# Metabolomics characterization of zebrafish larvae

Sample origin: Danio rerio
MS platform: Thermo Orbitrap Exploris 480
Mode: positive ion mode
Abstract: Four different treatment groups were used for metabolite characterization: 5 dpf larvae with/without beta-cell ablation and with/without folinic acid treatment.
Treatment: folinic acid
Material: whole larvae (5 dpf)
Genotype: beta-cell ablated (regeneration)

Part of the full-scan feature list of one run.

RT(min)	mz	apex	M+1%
6.98	82.053	2.8e5	-
6.98	216.081	2.2e5	-
6.98	296.056	2.0e5	-
6.98	222.099	2.0e5	-
6.98	292.044	2.0e5	-
6.98	433.115	1.9e5	-
6.98	280.078	1.9e5	-
6.98	158.012	1.8e5	-
6.98	242.051	1.7e5	-
6.98	131.904	1.4e5	-
6.98	130.905	1.3e5	-
6.98	378.136	1.1e5	-
6.98	165.065	1.0e5	-
6.98	102.037	9.0e4	-
6.98	154.097	8.9e4	-
6.98	360.213	8.2e4	-
6.99	241.106	3.3e5	-
6.99	501.193	2.7e5	-
6.99	260.076	1.3e5	-
6.99	417.136	1.3e5	-
6.99	475.136	1.1e5	-
6.99	306.048	8.3e4	-
7.00	128.904	1.9e5	-
7.00	151.058	1.5e5	-
7.00	102.055	1.1e5	-
7.01	135.027	1.4e5	-
7.01	309.006	9.9e4	-
7.01	335.218	8.3e4	-
7.02	247.058	5.7e5	-
7.02	156.072	5.7e5	-
7.02	208.047	4.5e5	-
7.02	116.107	3.9e5	-
7.02	166.053	2.1e5	-
7.04	233.186	5.0e5	-
7.04	450.133	1.9e5	-
7.04	379.170	1.9e5	-
7.04	216.054	1.5e5	-
7.04	253.078	1.2e5	-
7.04	263.196	9.8e4	-
7.05	261.181	6.2e5	15
